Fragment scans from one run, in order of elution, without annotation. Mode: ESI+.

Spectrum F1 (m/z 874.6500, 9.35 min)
  peak 184.074 1.6
  peak 195.036 9.1
  peak 196.039 1.0
  peak 217.018 50.1
  peak 575.499 2.5
  peak 601.509 1.2
  peak 603.532 1.1
  peak 680.620 100.0
  peak 857.722 1.6
  peak 874.650 89.2

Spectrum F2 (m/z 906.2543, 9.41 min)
  peak 207.035 0.9
  peak 221.085 3.1
  peak 281.051 4.0
  peak 295.103 1.2
  peak 341.017 5.1
  peak 355.070 12.0
  peak 429.088 17.4
  peak 503.111 1.6
  peak 889.237 1.4
  peak 906.255 100.0

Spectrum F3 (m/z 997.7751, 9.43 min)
  peak 184.074 2.1
  peak 429.372 40.6
  peak 430.378 10.5
  peak 445.367 27.8
  peak 446.378 1.9
  peak 488.434 4.4
  peak 504.431 3.0
  peak 685.544 1.6
  peak 937.609 2.1
  peak 997.790 100.0

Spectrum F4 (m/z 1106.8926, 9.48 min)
  peak 367.340 1.0
  peak 369.352 30.5
  peak 403.247 1.5
  peak 421.259 1.8
  peak 423.272 0.9
  peak 685.496 1.2
  peak 703.514 31.9
  peak 1071.852 5.5
  peak 1089.868 2.8
  peak 1106.888 100.0

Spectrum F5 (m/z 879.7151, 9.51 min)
  peak 59.063 2.8
  peak 184.073 2.3
  peak 317.207 4.2
  peak 683.350 1.7
  peak 685.549 100.0
  peak 819.426 1.0
  peak 879.711 88.0

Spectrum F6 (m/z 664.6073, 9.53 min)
  peak 135.119 3.2
  peak 147.118 3.3
  peak 161.133 4.1
  peak 277.217 12.4
  peak 278.218 9.5
  peak 295.227 31.3
  peak 296.229 19.8
  peak 369.350 72.9
  peak 370.355 100.0
  peak 608.374 4.2

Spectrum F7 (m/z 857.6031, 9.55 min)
  peak 116.968 5.5
  peak 184.072 4.2
  peak 195.036 72.0
  peak 663.549 5.2
  peak 762.507 14.1
  peak 774.544 10.1
  peak 792.561 9.0
  peak 797.456 3.8
  peak 822.604 5.2
  peak 857.601 100.0

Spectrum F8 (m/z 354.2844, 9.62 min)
  peak 59.051 8.5
  peak 87.047 7.3
  peak 103.077 46.8
  peak 116.965 5.7
  peak 119.069 8.3
  peak 175.132 32.5
  peak 232.983 11.1
  peak 233.983 5.7
  peak 294.006 6.9
  peak 354.285 100.0

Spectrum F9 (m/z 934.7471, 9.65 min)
  peak 339.288 1.5
  peak 615.481 1.2
  peak 623.499 21.7
  peak 625.519 8.9
  peak 876.699 1.1
  peak 899.756 1.2
  peak 916.688 1.1
  peak 917.688 2.5
  peak 917.731 7.6
  peak 934.758 100.0

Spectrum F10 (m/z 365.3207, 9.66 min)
  peak 81.072 2.8
  peak 142.081 4.7
  peak 157.101 9.2
  peak 159.116 8.5
  peak 185.043 6.6
  peak 195.038 5.1
  peak 197.127 2.8
  peak 203.053 15.2
  peak 211.148 3.4
  peak 365.319 100.0

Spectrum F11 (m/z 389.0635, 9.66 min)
  peak 116.968 28.4
  peak 134.979 4.3
  peak 152.989 2.4
  peak 195.036 100.0
  peak 329.011 1.6
  peak 371.054 23.4
  peak 389.066 7.6

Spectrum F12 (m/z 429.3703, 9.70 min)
  peak 163.110 6.2
  peak 165.090 28.3
  peak 177.089 3.5
  peak 191.104 3.5
  peak 195.035 4.3
  peak 205.122 3.1
  peak 371.054 10.5
  peak 383.329 3.3
  peak 401.343 2.5
  peak 429.372 100.0

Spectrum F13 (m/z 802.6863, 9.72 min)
  peak 184.074 9.4
  peak 264.268 10.4
  peak 502.497 12.0
  peak 522.526 11.8
  peak 529.430 4.8
  peak 573.479 7.8
  peak 601.517 12.0
  peak 784.591 6.4
  peak 784.749 89.0
  peak 802.682 100.0

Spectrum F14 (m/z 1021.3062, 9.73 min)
  peak 59.062 4.5
  peak 784.148 0.8
  peak 827.124 1.3
  peak 921.649 1.3
  peak 921.685 15.0
  peak 961.587 2.7
  peak 1002.839 2.8
  peak 1002.902 2.8
  peak 1021.300 100.0

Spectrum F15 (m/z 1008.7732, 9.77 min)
  peak 429.371 6.6
  peak 430.366 5.7
  peak 430.385 8.9
  peak 431.378 7.0
  peak 814.628 7.4
  peak 814.680 6.1
  peak 948.693 5.9
  peak 949.656 6.2
  peak 990.865 9.3
  peak 1008.783 100.0

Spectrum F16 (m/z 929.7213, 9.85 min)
  peak 467.348 9.1
  peak 468.354 11.6
  peak 485.363 62.7
  peak 663.425 5.4
  peak 818.538 4.8
  peak 830.812 4.6
  peak 847.674 46.7
  peak 864.568 4.1
  peak 897.735 14.1
  peak 929.716 100.0

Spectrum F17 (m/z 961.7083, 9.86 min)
  peak 59.063 21.6
  peak 431.315 70.8
  peak 457.329 100.0
  peak 467.349 37.5
  peak 473.326 24.0
  peak 517.353 39.9
  peak 635.397 16.9
  peak 857.704 22.2
  peak 875.680 17.6
  peak 901.690 27.0

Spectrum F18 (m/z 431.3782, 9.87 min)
  peak 116.968 19.7
  peak 134.977 3.2
  peak 165.091 5.7
  peak 166.094 6.0
  peak 167.096 2.0
  peak 192.108 1.5
  peak 195.036 69.8
  peak 206.131 1.5
  peak 237.083 100.0
  peak 431.376 78.0

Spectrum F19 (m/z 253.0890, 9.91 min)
  peak 59.064 43.6
  peak 88.938 3.8
  peak 114.954 3.1
  peak 116.969 81.9
  peak 134.979 7.3
  peak 152.988 2.9
  peak 193.005 1.0
  peak 195.037 100.0
  peak 253.091 10.4

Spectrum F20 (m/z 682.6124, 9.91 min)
  peak 161.133 2.8
  peak 259.240 2.7
  peak 297.244 3.8
  peak 367.335 24.8
  peak 369.353 100.0
  peak 385.345 13.0
  peak 647.579 2.9
  peak 665.456 2.8
  peak 665.583 3.9
  peak 682.606 54.8

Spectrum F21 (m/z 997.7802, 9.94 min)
  peak 165.091 2.3
  peak 195.034 19.4
  peak 196.039 5.2
  peak 428.003 2.1
  peak 429.371 100.0
  peak 430.375 3.7
  peak 445.362 8.2
  peak 915.687 2.4
  peak 950.719 3.7
  peak 950.750 2.3

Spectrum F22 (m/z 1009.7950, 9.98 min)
  peak 815.680 3.2
  peak 815.720 3.7
  peak 823.672 4.1
  peak 851.690 4.1
  peak 924.723 18.7
  peak 949.665 18.1
  peak 949.742 5.9
  peak 951.716 12.9
  peak 965.656 3.3
  peak 1009.793 100.0

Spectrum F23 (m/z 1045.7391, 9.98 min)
  peak 116.970 3.0
  peak 195.036 71.1
  peak 849.661 3.6
  peak 850.650 5.9
  peak 850.694 14.5
  peak 851.698 71.8
  peak 851.766 2.8
  peak 899.721 3.5
  peak 949.715 3.4
  peak 1045.735 100.0

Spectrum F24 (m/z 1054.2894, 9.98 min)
  peak 221.085 3.7
  peak 281.048 7.6
  peak 295.103 3.1
  peak 341.026 4.0
  peak 355.069 17.0
  peak 429.084 9.0
  peak 429.112 3.3
  peak 503.112 5.3
  peak 577.133 3.4
  peak 1054.298 100.0

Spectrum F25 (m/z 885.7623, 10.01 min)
  peak 59.063 100.0
  peak 573.488 8.5
  peak 599.503 7.7
  peak 882.844 10.5
  peak 882.926 8.9

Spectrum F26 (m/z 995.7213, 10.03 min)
  peak 195.035 100.0
  peak 647.496 15.2
  peak 648.500 11.8
  peak 648.530 7.5
  peak 649.525 34.7
  peak 650.520 65.2
  peak 650.557 14.2
  peak 674.506 6.9
  peak 875.688 10.8
  peak 978.774 11.9

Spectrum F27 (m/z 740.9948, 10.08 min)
  peak 439.416 1.9
  peak 467.396 2.7
  peak 467.418 2.4
  peak 495.439 7.8
  peak 509.446 1.4
  peak 523.471 6.0
  peak 576.845 31.0
  peak 658.922 12.0
  peak 705.672 8.5
  peak 741.000 100.0

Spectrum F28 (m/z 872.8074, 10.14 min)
  peak 573.482 39.8
  peak 574.490 54.4
  peak 575.496 85.4
  peak 576.505 81.1
  peak 577.509 92.7
  peak 598.490 60.2
  peak 599.495 79.5
  peak 600.506 25.6
  peak 601.509 31.6
  peak 855.733 100.0

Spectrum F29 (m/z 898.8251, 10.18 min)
  peak 575.499 26.9
  peak 576.507 64.6
  peak 577.510 61.8
  peak 598.491 42.6
  peak 599.496 61.2
  peak 600.507 53.7
  peak 601.511 74.2
  peak 602.521 50.5
  peak 603.526 56.2
  peak 881.749 100.0

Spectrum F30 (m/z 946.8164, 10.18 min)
  peak 287.237 6.6
  peak 339.290 14.6
  peak 599.504 24.5
  peak 601.518 100.0
  peak 623.500 12.5
  peak 625.519 83.9
  peak 647.503 38.6
  peak 649.519 30.2
  peak 673.520 6.5
  peak 929.758 40.2

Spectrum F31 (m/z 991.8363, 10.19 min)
  peak 601.519 100.0
  peak 604.034 20.4
  peak 625.520 82.5
  peak 647.502 46.1
  peak 649.493 27.9
  peak 649.529 27.9
  peak 673.537 17.6
  peak 798.071 16.0
  peak 931.706 75.6
  peak 974.806 31.8

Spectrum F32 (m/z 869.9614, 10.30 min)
  peak 549.497 19.3
  peak 570.561 52.4
  peak 572.572 100.0
  peak 572.595 20.8
  peak 573.503 28.9
  peak 574.482 31.9
  peak 598.608 30.9
  peak 811.653 32.8
  peak 852.720 22.4
  peak 852.813 28.8

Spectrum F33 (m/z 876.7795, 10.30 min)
  peak 575.494 7.8
  peak 576.501 10.2
  peak 577.510 19.0
  peak 578.512 15.3
  peak 579.514 14.0
  peak 601.512 10.7
  peak 602.513 13.3
  peak 603.516 11.6
  peak 859.756 13.2
  peak 876.781 100.0

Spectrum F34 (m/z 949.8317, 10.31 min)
  peak 601.519 65.7
  peak 602.522 100.0
  peak 604.536 24.2
  peak 626.519 20.3
  peak 627.534 22.4
  peak 628.537 47.3
  peak 649.518 26.3
  peak 650.521 55.9
  peak 652.538 43.2
  peak 932.776 72.7

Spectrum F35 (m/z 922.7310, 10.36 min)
  peak 311.237 8.1
  peak 313.272 5.3
  peak 575.503 19.6
  peak 577.518 100.0
  peak 601.519 14.4
  peak 603.533 4.8
  peak 623.503 32.4
  peak 625.516 7.6
  peak 649.519 36.1
  peak 905.758 24.8

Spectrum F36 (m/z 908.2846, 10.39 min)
  peak 551.485 6.2
  peak 603.828 9.3
  peak 605.866 6.0
  peak 607.835 5.0
  peak 608.857 8.0
  peak 865.717 5.5
  peak 889.741 9.0
  peak 890.703 5.0
  peak 890.736 7.2
  peak 908.281 100.0

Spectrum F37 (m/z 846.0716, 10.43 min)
  peak 252.274 57.2
  peak 546.558 100.0
  peak 546.578 45.6
  peak 547.477 58.1
  peak 548.559 37.8
  peak 549.484 85.7
  peak 573.491 77.3
  peak 575.493 47.7
  peak 600.496 36.5
  peak 828.821 88.9

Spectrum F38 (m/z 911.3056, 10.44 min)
  peak 605.834 1.4
  peak 606.847 23.5
  peak 607.854 28.5
  peak 608.859 25.4
  peak 609.864 20.7
  peak 610.870 16.7
  peak 611.876 10.8
  peak 612.886 6.8
  peak 613.885 2.6
  peak 911.308 100.0

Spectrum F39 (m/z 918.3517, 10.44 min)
  peak 611.915 6.3
  peak 612.884 39.5
  peak 613.888 100.0
  peak 614.897 38.6
  peak 615.311 1.2
  peak 615.516 8.8
  peak 615.707 1.5
  peak 615.896 8.3
  peak 915.406 4.2
  peak 918.347 63.4

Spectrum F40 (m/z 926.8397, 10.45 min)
  peak 578.518 14.2
  peak 603.532 40.8
  peak 604.538 100.0
  peak 605.542 94.8
  peak 625.516 24.4
  peak 626.520 45.3
  peak 627.527 51.9
  peak 629.536 16.6
  peak 653.541 15.9
  peak 909.782 67.7

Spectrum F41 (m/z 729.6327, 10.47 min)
  peak 59.063 16.4
  peak 184.070 5.7
  peak 184.083 2.8
  peak 195.032 2.9
  peak 652.506 1.8
  peak 712.539 8.4
  peak 729.642 100.0

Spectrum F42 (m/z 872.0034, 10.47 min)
  peak 572.575 88.5
  peak 573.496 42.5
  peak 574.489 31.7
  peak 575.501 100.0
  peak 576.513 46.5
  peak 598.592 29.2
  peak 599.511 41.6
  peak 601.523 36.6
  peak 854.726 46.5
  peak 854.839 29.6

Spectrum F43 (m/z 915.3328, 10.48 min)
  peak 59.063 1.7
  peak 608.874 1.5
  peak 609.867 13.1
  peak 610.871 86.3
  peak 611.878 89.6
  peak 612.884 66.7
  peak 613.890 30.3
  peak 614.894 4.4
  peak 912.389 3.2
  peak 915.328 100.0

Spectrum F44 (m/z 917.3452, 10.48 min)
  peak 610.901 5.1
  peak 611.878 26.8
  peak 612.883 100.0
  peak 613.889 78.6
  peak 614.896 17.7
  peak 615.890 1.7
  peak 914.400 4.1
  peak 917.340 76.1

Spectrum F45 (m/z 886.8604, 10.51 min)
  peak 565.514 44.0
  peak 587.501 49.6
  peak 589.514 50.6
  peak 599.501 13.5
  peak 601.514 37.2
  peak 604.600 26.0
  peak 613.514 14.2
  peak 630.620 23.2
  peak 868.842 100.0
  peak 869.762 17.2

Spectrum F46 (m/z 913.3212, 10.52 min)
  peak 591.535 3.5
  peak 608.860 30.8
  peak 609.866 37.4
  peak 610.873 31.6
  peak 611.879 21.0
  peak 612.884 13.0
  peak 613.889 5.8
  peak 894.860 10.4
  peak 895.861 7.3
  peak 913.320 100.0

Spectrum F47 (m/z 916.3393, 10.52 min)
  peak 59.063 1.2
  peak 609.878 1.3
  peak 610.874 11.8
  peak 611.878 84.6
  peak 612.886 80.8
  peak 613.893 36.9
  peak 614.892 5.6
  peak 913.401 1.8
  peak 916.337 100.0

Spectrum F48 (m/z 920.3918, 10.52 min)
  peak 611.880 1.3
  peak 612.887 3.3
  peak 613.894 34.1
  peak 614.896 86.9
  peak 615.899 100.0
  peak 616.900 5.6
  peak 917.402 2.0

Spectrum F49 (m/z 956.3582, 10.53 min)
  peak 59.063 5.2
  peak 100.114 4.1
  peak 614.897 1.6
  peak 615.904 3.5
  peak 626.500 0.9
  peak 674.525 1.5
  peak 762.610 0.9
  peak 938.894 1.1
  peak 953.875 1.0
  peak 956.353 100.0

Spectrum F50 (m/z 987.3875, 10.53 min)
  peak 88.077 5.2
  peak 341.099 2.5
  peak 625.496 1.8
  peak 902.859 1.3
  peak 905.753 79.2
  peak 929.759 1.7
  peak 956.780 1.2
  peak 987.387 100.0

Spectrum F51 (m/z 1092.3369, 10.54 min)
  peak 116.971 2.9
  peak 195.035 72.7
  peak 196.040 2.6
  peak 905.741 1.5
  peak 905.771 5.5
  peak 943.804 3.4
  peak 997.775 3.5
  peak 1027.854 5.8
  peak 1057.878 2.7
  peak 1092.332 100.0

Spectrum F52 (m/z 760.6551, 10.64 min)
  peak 88.077 37.8
  peak 184.072 100.0
  peak 185.079 6.0
  peak 760.657 95.1

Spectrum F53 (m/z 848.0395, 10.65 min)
  peak 548.482 36.0
  peak 549.462 22.5
  peak 550.483 100.0
  peak 551.505 71.1
  peak 574.501 24.6
  peak 574.595 22.4
  peak 575.506 52.2
  peak 576.496 23.1
  peak 576.524 32.3
  peak 830.874 29.5

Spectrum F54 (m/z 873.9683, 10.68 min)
  peak 574.491 24.5
  peak 574.593 84.7
  peak 575.493 34.6
  peak 575.519 24.2
  peak 576.505 100.0
  peak 578.516 24.3
  peak 599.498 32.2
  peak 600.505 60.3
  peak 856.746 34.0
  peak 856.846 26.2

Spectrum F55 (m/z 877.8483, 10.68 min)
  peak 575.502 12.9
  peak 576.506 24.0
  peak 577.515 80.8
  peak 578.518 100.0
  peak 579.533 12.3
  peak 580.534 20.5
  peak 603.532 61.2
  peak 604.535 85.7
  peak 606.549 5.9
  peak 860.775 14.5

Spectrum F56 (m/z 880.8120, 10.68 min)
  peak 577.515 7.8
  peak 578.519 15.1
  peak 579.522 22.4
  peak 580.526 30.9
  peak 581.530 16.8
  peak 604.537 8.4
  peak 605.537 10.6
  peak 606.542 18.5
  peak 607.545 12.2
  peak 880.812 100.0

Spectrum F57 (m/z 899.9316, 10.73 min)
  peak 369.352 100.0
  peak 599.502 55.1
  peak 600.497 43.9
  peak 600.523 32.0
  peak 600.606 68.8
  peak 601.518 50.3
  peak 602.520 99.2
  peak 602.608 28.0
  peak 882.768 60.1
  peak 882.874 38.2

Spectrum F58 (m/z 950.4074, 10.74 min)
  peak 613.893 33.5
  peak 614.892 2.7
  peak 644.921 1.5
  peak 644.949 3.3
  peak 644.983 1.2
  peak 645.946 66.8
  peak 646.952 4.9
  peak 907.739 2.5
  peak 907.773 7.7
  peak 950.405 100.0

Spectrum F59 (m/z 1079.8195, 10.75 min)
  peak 116.968 3.1
  peak 134.981 2.2
  peak 184.074 1.7
  peak 195.036 87.0
  peak 369.349 2.4
  peak 370.353 3.3
  peak 370.368 1.5
  peak 1079.819 100.0

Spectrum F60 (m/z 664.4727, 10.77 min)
  peak 243.213 3.5
  peak 367.326 7.0
  peak 369.352 100.0
  peak 495.259 3.5
  peak 496.274 3.5
  peak 551.313 3.1
  peak 551.358 4.7
  peak 608.400 8.2
  peak 629.546 5.0
  peak 647.568 12.3

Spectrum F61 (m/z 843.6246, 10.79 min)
  peak 116.968 3.9
  peak 195.036 100.0
  peak 826.687 1.2
  peak 843.622 18.6

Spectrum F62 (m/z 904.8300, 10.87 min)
  peak 265.254 7.0
  peak 577.517 29.1
  peak 603.531 77.3
  peak 605.546 100.0
  peak 607.161 8.7
  peak 607.557 17.2
  peak 631.564 32.3
  peak 887.805 16.8
  peak 901.929 6.3
  peak 904.825 60.5

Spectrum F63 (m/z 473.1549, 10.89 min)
  peak 116.968 13.4
  peak 134.981 5.2
  peak 152.990 2.4
  peak 195.036 74.1
  peak 237.083 100.0
  peak 279.093 11.1
  peak 473.158 13.9

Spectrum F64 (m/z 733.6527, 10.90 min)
  peak 59.062 26.9
  peak 184.073 15.0
  peak 195.034 2.2
  peak 369.344 2.1
  peak 389.089 4.3
  peak 412.402 3.3
  peak 616.175 6.1
  peak 675.499 1.4
  peak 733.663 100.0

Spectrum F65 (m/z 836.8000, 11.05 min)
  peak 184.075 2.6
  peak 537.522 61.8
  peak 549.479 3.3
  peak 551.502 5.5
  peak 563.537 100.0
  peak 565.548 12.2
  peak 577.520 18.2
  peak 591.569 5.0
  peak 819.776 15.0
  peak 836.796 78.1

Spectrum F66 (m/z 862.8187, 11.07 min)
  peak 561.524 7.0
  peak 563.537 77.4
  peak 565.555 39.2
  peak 575.501 9.3
  peak 577.518 13.6
  peak 589.551 93.4
  peak 591.567 10.4
  peak 603.532 7.5
  peak 845.791 18.0
  peak 862.814 100.0

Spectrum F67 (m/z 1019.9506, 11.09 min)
  peak 161.131 0.9
  peak 243.208 0.7
  peak 369.128 0.6
  peak 369.352 33.5
  peak 651.598 1.2
  peak 731.683 0.7
  peak 737.695 4.2
  peak 912.813 1.4
  peak 937.823 18.3
  peak 1019.941 100.0

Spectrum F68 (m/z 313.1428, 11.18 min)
  peak 59.067 5.4
  peak 91.055 100.0
  peak 149.024 91.7
  peak 205.078 8.2
  peak 205.091 13.5
  peak 239.075 7.7
  peak 269.029 27.8
  peak 284.083 5.0
  peak 296.198 8.6
  peak 313.141 30.9

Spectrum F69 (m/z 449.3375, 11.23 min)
  peak 59.062 79.8
  peak 195.034 46.4
  peak 196.037 13.5
  peak 197.040 19.5
  peak 237.094 14.8
  peak 255.083 7.7
  peak 318.993 8.6
  peak 328.972 6.6
  peak 431.344 10.0
  peak 449.332 100.0

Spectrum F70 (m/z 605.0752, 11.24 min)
  peak 195.035 1.1
  peak 217.018 98.9
  peak 393.032 3.7
  peak 409.748 3.0
  peak 411.045 100.0
  peak 411.384 2.4
  peak 544.875 2.2
  peak 587.054 1.9
  peak 605.078 14.1

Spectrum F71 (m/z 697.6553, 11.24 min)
  peak 59.061 16.7
  peak 243.209 6.7
  peak 328.233 10.4
  peak 397.387 59.4
  peak 398.384 100.0
  peak 399.385 5.7
  peak 582.529 12.1
  peak 582.563 19.0
  peak 680.452 7.5
  peak 697.648 77.3

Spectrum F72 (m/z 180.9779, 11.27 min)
  peak 61.065 18.6
  peak 92.932 15.3
  peak 98.978 100.0
  peak 120.967 39.2
  peak 121.125 31.8
  peak 122.980 32.7
  peak 124.054 17.7
  peak 153.071 34.3
  peak 164.141 35.5
  peak 180.974 47.2

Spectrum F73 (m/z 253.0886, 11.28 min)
  peak 59.063 45.9
  peak 88.937 3.4
  peak 114.953 3.1
  peak 116.969 80.1
  peak 134.978 8.1
  peak 150.956 1.2
  peak 152.989 3.1
  peak 193.006 2.2
  peak 195.036 100.0
  peak 253.090 12.1

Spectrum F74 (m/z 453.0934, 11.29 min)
  peak 116.972 1.2
  peak 217.017 28.1
  peak 259.064 100.0
  peak 392.973 4.9
  peak 418.289 1.3
  peak 453.092 18.9

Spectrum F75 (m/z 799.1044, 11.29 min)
  peak 217.018 58.2
  peak 393.035 3.2
  peak 411.047 100.0
  peak 587.067 4.0
  peak 605.074 32.5
  peak 781.088 1.0
  peak 799.103 19.6

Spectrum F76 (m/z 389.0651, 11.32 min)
  peak 116.968 27.4
  peak 134.979 3.9
  peak 152.989 2.1
  peak 195.036 100.0
  peak 329.007 1.5
  peak 371.054 21.0
  peak 389.064 7.4

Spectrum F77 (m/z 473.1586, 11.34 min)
  peak 116.969 16.6
  peak 134.979 3.4
  peak 195.037 76.7
  peak 201.046 1.4
  peak 232.982 1.4
  peak 237.083 100.0
  peak 279.094 13.8
  peak 378.923 1.4
  peak 412.968 1.7
  peak 473.159 17.7

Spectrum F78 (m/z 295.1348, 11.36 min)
  peak 59.063 1.4
  peak 88.938 1.3
  peak 114.953 1.3
  peak 116.968 54.8
  peak 134.978 6.2
  peak 152.989 2.6
  peak 195.037 94.7
  peak 196.040 2.5
  peak 237.084 100.0
  peak 295.135 3.0

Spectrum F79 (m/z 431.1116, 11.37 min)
  peak 116.969 17.3
  peak 134.980 3.4
  peak 152.985 1.1
  peak 165.094 2.2
  peak 166.094 2.0
  peak 195.036 74.8
  peak 237.083 100.0
  peak 431.111 11.3

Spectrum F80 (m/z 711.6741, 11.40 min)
  peak 59.062 39.9
  peak 100.118 0.7
  peak 195.037 1.9
  peak 412.384 5.6
  peak 427.369 11.9
  peak 694.415 5.5
  peak 711.671 100.0

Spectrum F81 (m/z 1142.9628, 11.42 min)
  peak 369.350 1.1
  peak 429.372 100.0
  peak 445.367 15.3
  peak 1125.939 12.0
  peak 1142.977 8.0

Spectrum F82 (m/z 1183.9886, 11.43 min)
  peak 307.303 0.8
  peak 429.372 81.2
  peak 430.379 2.7
  peak 445.366 27.3
  peak 503.421 2.3
  peak 504.435 0.9
  peak 884.766 1.0
  peak 1125.923 1.0
  peak 1183.992 100.0

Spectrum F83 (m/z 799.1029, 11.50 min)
  peak 217.018 56.3
  peak 393.037 3.2
  peak 411.046 100.0
  peak 587.063 4.6
  peak 605.071 33.7
  peak 781.084 1.1
  peak 799.103 18.3

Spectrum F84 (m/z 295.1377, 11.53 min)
  peak 59.063 1.3
  peak 114.953 1.1
  peak 116.968 57.1
  peak 134.978 7.6
  peak 152.989 2.2
  peak 195.036 100.0
  peak 196.039 3.7
  peak 237.083 96.6
  peak 295.135 4.2

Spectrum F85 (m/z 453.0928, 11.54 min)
  peak 217.018 32.2
  peak 259.065 100.0
  peak 333.138 1.2
  peak 453.093 32.4

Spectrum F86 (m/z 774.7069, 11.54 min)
  peak 147.116 2.6
  peak 161.127 2.2
  peak 184.074 8.7
  peak 243.211 2.2
  peak 369.352 100.0
  peak 715.449 4.2
  peak 757.680 1.8
  peak 757.750 2.5
  peak 772.196 3.2
  peak 774.704 70.8

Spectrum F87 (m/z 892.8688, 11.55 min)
  peak 577.514 9.4
  peak 591.567 19.5
  peak 593.580 64.5
  peak 619.597 73.8
  peak 621.614 14.8
  peak 647.632 20.5
  peak 827.651 10.3
  peak 857.706 10.5
  peak 875.840 15.4
  peak 892.856 100.0

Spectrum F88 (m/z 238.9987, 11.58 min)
  peak 88.936 6.8
  peak 105.033 17.5
  peak 116.968 59.8
  peak 117.972 14.2
  peak 118.975 6.8
  peak 163.075 35.0
  peak 196.038 29.9
  peak 197.040 58.3
  peak 222.163 8.0
  peak 239.000 100.0

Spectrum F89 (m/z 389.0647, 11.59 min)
  peak 116.968 28.8
  peak 134.979 4.6
  peak 152.989 2.0
  peak 195.036 100.0
  peak 329.011 1.8
  peak 371.055 20.2
  peak 389.067 6.8

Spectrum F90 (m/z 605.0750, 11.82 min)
  peak 217.019 100.0
  peak 393.032 1.1
  peak 411.048 83.3
  peak 544.942 1.0
  peak 605.077 10.3

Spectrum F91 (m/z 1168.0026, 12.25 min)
  peak 165.090 1.3
  peak 427.353 1.1
  peak 429.372 100.0
  peak 430.377 1.8
  peak 445.367 30.3
  peak 487.426 1.1
  peak 503.418 4.4
  peak 721.615 1.0
  peak 1109.936 1.9
  peak 1167.989 79.1

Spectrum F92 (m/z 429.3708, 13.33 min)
  peak 116.968 11.5
  peak 165.090 20.2
  peak 193.019 5.3
  peak 195.036 43.4
  peak 235.065 9.4
  peak 329.008 9.6
  peak 371.055 100.0
  peak 371.162 5.3
  peak 383.330 39.7
  peak 429.370 91.5

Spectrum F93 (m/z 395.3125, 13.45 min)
  peak 59.063 14.3
  peak 140.987 10.8
  peak 195.034 11.9
  peak 201.043 100.0
  peak 232.982 26.8
  peak 233.988 7.1
  peak 269.036 15.1
  peak 290.987 6.2
  peak 293.002 7.4
  peak 335.054 27.5

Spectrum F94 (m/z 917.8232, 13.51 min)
  peak 59.062 5.8
  peak 195.039 1.0
  peak 613.876 2.0
  peak 723.627 2.1
  peak 822.448 1.3
  peak 822.476 3.3
  peak 832.591 5.4
  peak 835.675 2.2
  peak 882.606 1.2
  peak 917.823 100.0

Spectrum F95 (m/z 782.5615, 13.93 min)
  peak 184.073 11.8
  peak 395.069 0.8
  peak 509.455 3.3
  peak 523.472 3.0
  peak 537.484 3.0
  peak 599.499 2.6
  peak 722.475 0.8
  peak 723.485 4.1
  peak 744.462 0.7
  peak 782.567 100.0

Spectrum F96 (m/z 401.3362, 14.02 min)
  peak 59.063 6.4
  peak 239.002 8.7
  peak 259.064 13.7
  peak 280.934 5.2
  peak 296.958 8.2
  peak 340.960 7.5
  peak 341.095 8.6
  peak 343.087 11.5
  peak 383.330 7.6
  peak 401.342 100.0

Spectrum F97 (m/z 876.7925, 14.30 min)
  peak 184.076 0.9
  peak 575.498 1.7
  peak 576.502 1.4
  peak 577.516 56.1
  peak 578.517 1.3
  peak 579.529 3.3
  peak 602.523 1.3
  peak 603.533 33.8
  peak 605.546 1.3
  peak 876.797 100.0

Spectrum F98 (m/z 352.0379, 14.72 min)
  peak 146.873 19.4
  peak 148.888 27.5
  peak 195.039 4.3
  peak 232.983 100.0
  peak 250.992 18.0
  peak 291.956 6.1
  peak 292.024 9.8
  peak 293.002 62.5
  peak 311.015 14.3
  peak 352.036 6.3

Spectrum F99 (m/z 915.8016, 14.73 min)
  peak 59.063 9.3
  peak 253.098 2.5
  peak 721.481 15.5
  peak 721.513 10.0
  peak 731.907 2.1
  peak 830.579 2.3
  peak 833.632 2.3
  peak 855.695 2.9
  peak 898.678 2.3
  peak 915.807 100.0

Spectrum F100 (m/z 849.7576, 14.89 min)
  peak 59.063 2.2
  peak 549.488 4.1
  peak 550.491 10.0
  peak 552.511 3.8
  peak 575.500 4.9
  peak 576.505 14.9
  peak 577.510 4.0
  peak 578.521 9.9
  peak 604.538 2.1
  peak 849.769 100.0

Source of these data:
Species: Homo sapiens
Material: blood plasma
Time: about 3 weeks, before tenth ECT
Treatment: electroconvulsive therapy
Clinical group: treatment-resistant depression
Method: QTOF positive mode
Study: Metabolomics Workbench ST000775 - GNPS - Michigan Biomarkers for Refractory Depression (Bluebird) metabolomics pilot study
